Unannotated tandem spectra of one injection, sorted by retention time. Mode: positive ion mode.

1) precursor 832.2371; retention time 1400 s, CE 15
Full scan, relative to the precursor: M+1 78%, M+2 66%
# above 60% of base peak
281.0507,355.0688
# 25-60%
221.0850,266.9992,356.0688
# 5-25%
147.0653,149.0472,207.0284,207.0343,268.0014,282.0477,283.0507,326.9612,341.0169,342.0174,357.0655,415.0323,429.0878,430.0909,600.0302,832.2266,832.2410

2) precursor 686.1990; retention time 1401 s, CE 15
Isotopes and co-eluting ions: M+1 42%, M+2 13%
# above 60% of base peak
207.0309,341.0166,342.0162,343.0144,431.0901
# 25-60%
209.0281,221.0849,222.0859,223.0818,266.9946,268.9981,355.0681,356.0696,357.0677,430.0897,686.2014
# 5-25%
221.0800,281.0539,344.0147,361.0258,402.9821,429.0840

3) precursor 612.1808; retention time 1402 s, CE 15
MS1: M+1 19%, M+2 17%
# above 60% of base peak
355.0720,356.0646,357.0677,402.9805
# 25-60%
147.0666,221.0844,222.0851,265.0207,266.9986,267.9956,268.9966,281.0475,282.0511,283.0504,283.2618,327.9630,401.9822
# 5-25%
227.1998,252.9665,283.0443,401.9900,446.3255

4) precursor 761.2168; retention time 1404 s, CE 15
# above 60% of base peak
281.0502
# 25-60%
207.0314,282.0503,283.0480,283.0559,343.0131,761.2147
# 5-25%
147.0624,151.0412,221.0845,223.0798,265.0187,267.0015,284.0511,285.0436,326.9608,328.9608,341.0160,344.0100,357.0687,430.0849,506.1081

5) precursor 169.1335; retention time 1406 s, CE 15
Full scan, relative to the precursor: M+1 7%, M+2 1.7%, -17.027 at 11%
# above 60% of base peak
108.0649,110.0730,111.0521,124.1125,141.1373,141.9724,142.1510,145.0624,169.1308

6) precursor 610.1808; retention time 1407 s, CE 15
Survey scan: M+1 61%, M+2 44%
# above 60% of base peak
266.9977,355.0689
# 25-60%
221.0848,281.0492
# 5-25%
147.0650,222.0841,267.9981,282.0534,283.2601,326.9648,356.0749,357.0661,358.0677,400.9857,401.9813,415.0386,610.1789
# below 5%
148.0708,207.0325,250.9645,400.9768,504.2517

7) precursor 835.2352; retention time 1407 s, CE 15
# above 60% of base peak
355.0692,356.0672,357.0705
# 25-60%
147.0659,209.0290,221.0862,222.0869,281.0497,281.0569,282.0468,284.0519,342.0182,357.0606,358.0705,431.0865
# 5-25%
207.0312,267.9966,268.9948,282.0547,283.0471,283.0554,299.1198

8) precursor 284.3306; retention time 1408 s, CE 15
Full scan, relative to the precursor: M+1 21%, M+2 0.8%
# above 60% of base peak
284.3292
# 5-25%
251.9774
# below 5%
103.0512,110.0954,112.8979,145.1045,156.0739,170.0597,178.9641,192.9768,208.1719,209.1090,224.9669,240.2315,250.9699,252.9488,254.2465,255.1799,265.2434,267.0018,270.9608,272.1172

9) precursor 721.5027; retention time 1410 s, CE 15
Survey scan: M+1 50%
# above 60% of base peak
721.5042
# 25-60%
112.8970,176.8749,341.0164,372.6529,410.3897,429.2240,508.9203,565.5182,581.4105,592.5753,624.4294
# 5-25%
121.0645,155.1259,176.8694,227.2079,281.0505,311.2917,318.7216,378.9070,423.3116,583.2703

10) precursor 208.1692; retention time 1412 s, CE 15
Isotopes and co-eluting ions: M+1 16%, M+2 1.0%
# above 60% of base peak
192.1372,208.1694
# 25-60%
178.1216,193.1450
# 5-25%
148.0775,149.0831,151.0994,162.0902,163.0992,165.1155,176.1066,177.1136,193.1668,194.1440
# below 5%
108.0801,135.0693,153.1386,161.1555,164.0996,179.1284,179.1540,194.1505

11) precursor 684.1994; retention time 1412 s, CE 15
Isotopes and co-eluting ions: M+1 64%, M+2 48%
# above 60% of base peak
341.0174
# 25-60%
207.0324,221.0851,266.9987,281.0509,342.0172,343.0156,355.0663,429.0863
# 5-25%
147.0654,149.0459,208.0325,221.0797,267.9993,282.0512,324.9861,355.0731,356.0664,400.9803,430.0872,431.0840,684.2064

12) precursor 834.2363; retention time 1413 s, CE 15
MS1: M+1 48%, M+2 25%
# above 60% of base peak
221.0840,281.0503,355.0693,356.0684
# 25-60%
147.0664,207.0313,222.0849,266.9987,282.0493,283.0467,357.0677,834.2386
# 5-25%
267.9988,268.9956,326.9676,341.0162,342.0154,343.0127,415.0348,416.0341,417.0309,431.0817

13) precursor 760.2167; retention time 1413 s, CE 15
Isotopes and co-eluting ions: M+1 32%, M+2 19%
# above 60% of base peak
281.0505
# 25-60%
147.0669,221.0833,282.0530,283.0480,341.0146
# 5-25%
207.0319,208.0333,222.0877,267.0000,282.0446,326.9668,342.0189,343.0133,344.0164,355.0708,356.0677,415.0386,416.0400,417.0365,429.0888,503.1078

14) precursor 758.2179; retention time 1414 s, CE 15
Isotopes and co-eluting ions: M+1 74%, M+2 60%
# above 60% of base peak
281.0507
# 25-60%
147.0655,221.0841,341.0153
# 5-25%
207.0321,265.0208,266.9998,282.0509,283.0471,326.9654,327.9661,342.0222,343.0137,355.0710,415.0348,416.0316,429.0862,430.0880,503.1107,758.2178
# below 5%
149.0448,343.0202

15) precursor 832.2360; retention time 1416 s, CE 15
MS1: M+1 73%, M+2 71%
# above 60% of base peak
281.0509,355.0689
# 25-60%
147.0650,221.0850,356.0694
# 5-25%
149.0440,207.0291,207.0347,222.0848,266.9924,266.9993,267.9972,282.0513,283.0471,326.9626,326.9702,341.0168,357.0651,400.9823,415.0344,429.0856,832.2361

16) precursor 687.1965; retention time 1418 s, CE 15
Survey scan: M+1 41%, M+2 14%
# above 60% of base peak
341.0170,343.0120,431.0840
# 25-60%
147.0658,207.0370,208.0317,209.0298,221.0837,266.9953,282.0514,342.0147,342.0252,344.0156,356.0674,430.0826,491.0269,687.1899
# 5-25%
207.0320,283.0495,343.0206,432.0811,433.0911

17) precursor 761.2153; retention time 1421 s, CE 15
# above 60% of base peak
281.0492,282.0498,283.0482
# 25-60%
147.0659,221.0845,341.0187,342.0163,343.0129
# 5-25%
112.8950,207.0313,208.0359,223.0834,268.2769,284.0555,326.9679,343.0216,344.0103,429.0894,430.0846,432.0838,504.1104,505.0983

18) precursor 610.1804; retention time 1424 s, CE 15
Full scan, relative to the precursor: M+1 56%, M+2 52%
# above 60% of base peak
266.9989,355.0683
# 25-60%
147.0654,221.0844,281.0508,356.0677
# 5-25%
207.0321,222.0825,223.0835,250.9710,265.0210,267.9966,282.0493,283.0405,326.9621,328.9658,357.0654,400.9806,401.9828,402.9814,415.0353,588.8640

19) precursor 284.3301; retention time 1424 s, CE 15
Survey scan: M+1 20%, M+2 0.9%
# above 60% of base peak
284.3305
# below 5%
116.0520,120.0782,124.0857,126.1274,130.0721,136.0975,161.1149,179.9612,189.9885,192.9765,196.9768,204.0016,206.9903,227.1155,240.2338,247.0084,250.9639,251.9640,266.9957,267.0196,269.1299

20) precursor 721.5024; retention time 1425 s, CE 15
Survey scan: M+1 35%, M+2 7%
# above 60% of base peak
112.8948,114.8945,135.1518,179.0702,196.0571,326.1364,376.1626,464.3756,468.8651,566.9305,602.6406,706.5967,721.5007
# 25-60%
164.8396,285.2303,310.0050,354.6884,581.5667,583.3304,672.0908,703.6685,707.3605

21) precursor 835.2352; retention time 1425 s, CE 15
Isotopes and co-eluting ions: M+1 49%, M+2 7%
# above 60% of base peak
357.0664
# 25-60%
221.0845,260.1883,281.0490,355.0712,356.0685
# 5-25%
147.0622,149.0446,207.0326,222.0888,266.9963,268.9998,282.0479,282.0564,283.0423,283.0506,328.9603,341.0175,342.0220,355.0610,358.0681,835.2321

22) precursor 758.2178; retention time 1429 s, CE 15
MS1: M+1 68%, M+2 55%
# above 60% of base peak
281.0503
# 25-60%
147.0667,221.0846,282.0496,341.0172
# 5-25%
149.0456,207.0317,208.0316,266.9995,283.0441,326.9637,342.0178,343.0154,355.0621,355.0716,356.0670,415.0347,416.0390,429.0818,429.0901,503.1060,758.2198

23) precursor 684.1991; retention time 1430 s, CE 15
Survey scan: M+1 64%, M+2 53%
# above 60% of base peak
341.0169
# 25-60%
207.0318,221.0831,266.9989,281.0501,355.0680,429.0872
# 5-25%
147.0666,148.0704,149.0449,221.0891,222.0820,267.9977,324.9845,342.0180,343.0143,356.0687,400.9850,401.9857,430.0880,431.0801,684.1974

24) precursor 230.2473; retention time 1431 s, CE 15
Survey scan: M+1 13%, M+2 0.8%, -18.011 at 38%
# above 60% of base peak
160.0862,189.1142,201.0481,206.0981,230.2507
# 25-60%
112.8989,122.0219,128.1441,130.0630,147.0909,159.1170,183.1083,190.0997,202.1194,203.1553

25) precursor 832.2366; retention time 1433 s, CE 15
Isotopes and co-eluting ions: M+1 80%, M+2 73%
# above 60% of base peak
281.0504,355.0677
# 25-60%
221.0841,266.9982,341.0154,356.0685
# 5-25%
147.0661,149.0446,207.0303,222.0850,251.8439,282.0514,283.0470,326.0740,326.9626,341.0229,342.0188,357.0622,357.0712,400.9846,415.0395,832.2329

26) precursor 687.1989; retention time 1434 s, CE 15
# above 60% of base peak
207.0316,341.0212,342.0172,343.0149
# 25-60%
147.0663,210.0285,221.0847,281.0512,282.0505,342.4137,344.0135,355.0690,357.0631,431.0882,432.0832,687.2058
# 5-25%
208.0349,223.0663,341.0124,355.0628,356.0757,357.0737

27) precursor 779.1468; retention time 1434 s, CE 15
# above 60% of base peak
779.1483
# 5-25%
112.8957,114.8924,172.0760,254.2514,255.2368,280.1425,311.2953,398.6927,446.1064,497.7083,565.7483,641.4854,656.7416,762.7720,774.5380
# below 5%
143.0869,359.2744,442.7074,472.0522,507.4433,629.3727

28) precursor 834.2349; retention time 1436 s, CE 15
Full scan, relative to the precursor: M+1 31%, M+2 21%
# above 60% of base peak
281.0497,355.0681,356.0685
# 25-60%
147.0647,221.0822,222.0849,266.9951,283.0506,342.0173,357.0604
# 5-25%
207.0288,207.0357,221.0883,223.0814,267.9957,282.0544,341.0205,357.0721,358.0677,401.9838,430.0952,431.0901

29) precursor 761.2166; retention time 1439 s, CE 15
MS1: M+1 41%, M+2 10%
# above 60% of base peak
281.0512,283.0486
# 25-60%
147.0656,221.0831,282.0520,284.0499,328.9617,431.0847
# 5-25%
148.0664,207.0336,208.0420,222.0826,223.0806,266.9992,326.9651,341.0157,342.0136,343.0122,343.0216,344.0107,429.0826,761.2097

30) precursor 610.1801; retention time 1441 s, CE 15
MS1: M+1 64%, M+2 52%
# above 60% of base peak
266.9987,281.0516,355.0677
# 25-60%
147.0645,356.0703,400.9830
# 5-25%
149.0452,178.9183,207.0291,221.0814,221.0883,222.0830,223.0803,250.9691,268.0000,268.9961,282.0528,283.0474,326.9669,357.0703,401.9885,415.0336

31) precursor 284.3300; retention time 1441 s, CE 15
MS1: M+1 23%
# above 60% of base peak
284.3303
# 5-25%
250.9727
# below 5%
124.0877,132.1366,162.0138,172.9717,174.0936,179.9663,180.9410,184.1691,186.2249,188.1453,190.1414,199.1134,222.9311,239.1245,240.2321,250.9902,266.9951,267.0034,268.2952,268.9784

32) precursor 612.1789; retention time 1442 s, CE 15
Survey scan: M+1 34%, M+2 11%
# above 60% of base peak
266.9967,355.0679,356.0684,357.0693
# 25-60%
221.0823,267.9970,268.0032,268.9982
# 5-25%
112.8968,147.0648,221.0921,222.0841,223.0798,268.7705,281.0479,282.0545,327.9672,358.0615,402.9827,417.0383,471.4438,612.1810

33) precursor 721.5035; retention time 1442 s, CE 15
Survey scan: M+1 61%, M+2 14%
# above 60% of base peak
329.6570
# 25-60%
176.8743,208.0419
# 5-25%
112.8928,115.0748,116.8895,123.1186,194.8723,207.0344,316.2985,370.6648,383.2614,487.1929,507.5737,552.5498,600.5880,632.8032,646.3265,660.4437,692.9896,703.8829,710.3871

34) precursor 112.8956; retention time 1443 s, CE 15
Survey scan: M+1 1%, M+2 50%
# above 60% of base peak
111.9922

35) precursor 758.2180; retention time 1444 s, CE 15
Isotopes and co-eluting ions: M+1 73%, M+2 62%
# above 60% of base peak
281.0503
# 25-60%
221.0831,282.0514,341.0166
# 5-25%
147.0650,149.0461,207.0307,266.9978,283.0477,326.9662,342.0181,343.0182,355.0703,356.0643,415.0317,416.0359,429.0849,430.0846,503.1055,504.1026,604.9810,758.2092

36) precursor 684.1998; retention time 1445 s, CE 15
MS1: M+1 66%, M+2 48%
# above 60% of base peak
341.0175
# 25-60%
147.0663,207.0319,221.0841,355.0679,429.0873
# 5-25%
148.0652,149.0446,208.0323,222.0834,223.0829,266.9980,281.0493,324.9871,342.0134,342.0221,343.0170,356.0689,400.9806,430.0850,431.0812,684.2013

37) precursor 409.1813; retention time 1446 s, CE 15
# above 60% of base peak
409.1812
# 25-60%
292.2424,406.0840
# 5-25%
114.8919,131.0909,135.1076,175.1234,176.8727,194.8786,210.0872,224.1118,258.2204,268.2597,269.2674,281.1274,292.0859,296.2010,310.2589,371.1725,375.3394,393.2523,394.4372

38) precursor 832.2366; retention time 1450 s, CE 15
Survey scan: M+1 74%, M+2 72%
# above 60% of base peak
281.0504,355.0685
# 25-60%
221.0835,356.0688
# 5-25%
147.0646,207.0316,222.0845,266.9961,267.0036,282.0495,326.9661,341.0102,341.0201,342.0170,357.0611,357.0700,387.7167,400.9820,415.0311,416.0364,429.0879,832.2347

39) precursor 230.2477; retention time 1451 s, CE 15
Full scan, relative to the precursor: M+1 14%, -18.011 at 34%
# above 60% of base peak
119.0710,142.0897,160.1062,177.0661,188.0820,191.0873,202.1375,203.0724,214.0904,230.2459,230.2513
# 25-60%
114.0082,115.9744,130.8905,132.0813,155.0876,173.0830,185.1169,188.1103,190.1022,212.2365,215.0220

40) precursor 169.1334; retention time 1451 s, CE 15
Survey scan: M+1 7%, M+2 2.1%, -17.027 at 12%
# above 60% of base peak
169.1326
# 25-60%
109.0781,124.1002
# 5-25%
111.0535,128.0484,135.0910,153.0801,154.0076,154.0739

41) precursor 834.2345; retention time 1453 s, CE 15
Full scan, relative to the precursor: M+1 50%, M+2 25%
# above 60% of base peak
221.0836,281.0486,355.0675,357.0682
# 25-60%
222.0845,266.9973,282.0529,283.0502,356.0692
# 5-25%
147.0650,207.0332,267.9977,281.0576,282.0456,327.9675,341.0156,341.0233,356.0780,401.9796,416.0390,641.1697,834.2344

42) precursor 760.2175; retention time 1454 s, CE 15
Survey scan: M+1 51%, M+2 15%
# above 60% of base peak
281.0499
# 25-60%
147.0662,282.0505,283.0514
# 5-25%
207.0300,221.0839,222.0805,266.9956,267.9949,283.0442,326.9654,341.0118,341.0197,342.0164,343.0164,355.0684,356.0655,416.0329,417.0283,431.0886,493.6665,760.2103

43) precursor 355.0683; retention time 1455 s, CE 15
# above 60% of base peak
250.9685,266.9976
# 25-60%
268.9785,269.0004,324.9882,339.1810,341.0171
# 5-25%
179.9619,194.1470,206.9927,222.9326,230.1026,247.8987,250.0914,251.9652,269.2257,297.2061,324.3257,324.9799,340.1815,340.1891,342.3013

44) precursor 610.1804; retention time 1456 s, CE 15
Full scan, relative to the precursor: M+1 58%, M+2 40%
# above 60% of base peak
266.9991,281.0502,355.0672
# 25-60%
147.0658,221.0839
# 5-25%
207.0338,222.0871,250.9687,268.0004,268.9957,282.0483,283.0506,326.9666,356.0641,356.0742,357.0618,357.0687,371.0972,400.9793,400.9916
# below 5%
255.2289,285.0094

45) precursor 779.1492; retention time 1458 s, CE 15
# above 60% of base peak
779.1472
# 5-25%
121.0999,200.1322,257.1972,387.0793,479.1068,491.1559,509.4527,517.8572,550.9532,773.8326
# below 5%
100.0392,112.8937,135.0790,269.2473,338.9167,390.7425,483.1599,499.1442,499.3789,583.1149,693.1684

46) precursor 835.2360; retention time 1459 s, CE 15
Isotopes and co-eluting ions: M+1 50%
# above 60% of base peak
355.0692,356.0701
# 25-60%
147.0650,221.0829,266.9972,267.9997,268.9915,281.0514,282.0521,283.0490,342.0171,343.0102,357.0622,357.0697
# 5-25%
149.0457,207.0336,222.0845,223.0795,223.0857,358.0679,431.0797,431.0897

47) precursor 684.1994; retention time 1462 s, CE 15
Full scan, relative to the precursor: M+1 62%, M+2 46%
# above 60% of base peak
341.0164
# 25-60%
207.0317,221.0841,266.9978,281.0493,342.0164,355.0681,429.0850
# 5-25%
147.0660,149.0454,208.0342,222.0854,223.0629,282.0508,324.9868,343.0163,356.0728,400.9830,430.0793,430.0889,431.0815,684.1934

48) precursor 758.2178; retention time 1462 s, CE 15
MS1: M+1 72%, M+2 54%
# above 60% of base peak
281.0501
# 25-60%
221.0839,282.0500,341.0154
# 5-25%
147.0654,207.0314,208.0327,266.9994,267.9973,283.0482,324.9865,326.9645,327.9656,342.0150,343.0154,355.0700,415.0349,429.0888,503.1044,504.1041,758.2195
# below 5%
222.0839

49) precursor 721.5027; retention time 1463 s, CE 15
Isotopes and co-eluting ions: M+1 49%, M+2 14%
# above 60% of base peak
122.0778,721.4969
# 25-60%
112.8972,213.2343,228.2017,294.8491,337.0163,371.2195,433.9907,441.1389,453.1924,484.1878,521.8612,587.2952,704.9559,721.5115
# 5-25%
176.8774,243.8618,379.1509,380.8268,406.8420,433.0250

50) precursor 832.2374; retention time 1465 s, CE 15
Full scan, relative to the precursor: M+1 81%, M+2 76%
# above 60% of base peak
281.0508,355.0687
# 25-60%
221.0844,266.9984,341.0174,356.0702
# 5-25%
147.0659,207.0333,221.0763,282.0504,283.0445,326.9632,342.0154,357.0651,400.9817,415.0350,416.0341,429.0823,429.0907,503.1026,504.1008,832.2347

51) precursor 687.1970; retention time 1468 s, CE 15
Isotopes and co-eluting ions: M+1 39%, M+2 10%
# above 60% of base peak
209.0288,341.0176,343.0172
# 25-60%
147.0664,207.0308,208.0310,221.0852,342.0188,343.0085,344.0154,403.9767,430.0848,431.0812,431.0937,432.0866
# 5-25%
149.0452,267.0040,342.0098,355.0654,357.0725,402.9762,402.9858

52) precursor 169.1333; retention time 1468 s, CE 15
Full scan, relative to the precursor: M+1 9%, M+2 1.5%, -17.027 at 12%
# above 60% of base peak
153.9195,169.1319
# 25-60%
100.0745,136.1115

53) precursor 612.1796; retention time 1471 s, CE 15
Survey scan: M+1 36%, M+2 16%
# above 60% of base peak
266.9985,268.9977,355.0712,356.0683
# 25-60%
147.0627,221.0852,223.0746,251.7365,266.9940,268.0008,281.0500,283.0471,357.0616,357.0732,402.9834
# 5-25%
176.8747,222.0824,281.0563,282.0452,282.0573,417.0276,536.5035

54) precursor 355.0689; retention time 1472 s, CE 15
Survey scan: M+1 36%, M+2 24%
# above 60% of base peak
134.0291,266.9963
# 25-60%
250.9671
# 5-25%
114.0549,136.0631,178.9639,184.1108,193.1311,200.1023,224.9162,236.1301,240.2304,251.9621,268.9763,268.9998,291.7688,324.9839,329.3982,338.9277,339.1852,342.0178,342.3087

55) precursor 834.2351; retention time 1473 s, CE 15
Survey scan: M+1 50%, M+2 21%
# above 60% of base peak
355.0689
# 25-60%
221.0841,281.0502,282.0507,356.0647,356.0741,357.0663
# 5-25%
147.0650,148.0639,207.0312,222.0848,266.9981,267.9953,268.9898,283.0459,326.9668,341.0165,343.0182,358.0689,402.9890,415.0320,417.0297

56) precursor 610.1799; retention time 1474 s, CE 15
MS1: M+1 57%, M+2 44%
# above 60% of base peak
266.9979,355.0680
# 25-60%
202.1413,221.0850,281.0493,356.0679,357.0648,400.9805
# 5-25%
147.0624,147.0666,149.0433,207.0307,222.0874,267.9969,268.9957,283.0502,287.0136,326.9616,401.9865,402.9801,415.0345,610.1841

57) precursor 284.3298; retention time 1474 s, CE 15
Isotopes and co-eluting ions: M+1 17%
# above 60% of base peak
284.3256,284.3325
# 5-25%
179.1288,197.9455,250.9657,251.9676,266.9940
# below 5%
102.9649,127.1110,159.1042,179.9677,183.0994,189.1253,212.1398,216.1773,240.2271,240.9491,249.9843,252.9638,258.1235,258.1327,270.1586

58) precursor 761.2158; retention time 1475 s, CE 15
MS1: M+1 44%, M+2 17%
# above 60% of base peak
281.0510,283.0480,341.0151
# 25-60%
147.0664,221.0835,282.0497,342.0215,343.0162,417.0327,761.2177
# 5-25%
148.0661,150.0423,207.0297,209.0271,223.0823,268.9958,327.9620,328.9662,355.0702,431.0870,432.0770,505.1062

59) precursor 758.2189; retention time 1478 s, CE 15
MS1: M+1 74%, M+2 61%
# above 60% of base peak
281.0505
# 25-60%
147.0658,282.0500,341.0168
# 5-25%
149.0458,207.0313,221.0835,221.0889,267.0003,283.0475,299.0622,324.9871,326.9631,342.0168,343.0145,355.0668,356.0686,415.0360,429.0869,503.1009,758.2209
# below 5%
504.1021

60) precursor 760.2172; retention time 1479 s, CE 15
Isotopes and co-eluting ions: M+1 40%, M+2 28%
# above 60% of base peak
281.0511
# 25-60%
147.0658,221.0834,282.0522,341.0174,342.0174,343.0159
# 5-25%
163.1341,207.0323,208.0336,223.0804,266.9987,283.0444,283.0524,284.0484,326.9637,355.0668,356.0680,357.0648,505.1015,505.1117,760.2163

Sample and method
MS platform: Waters SYNAPT G2-S
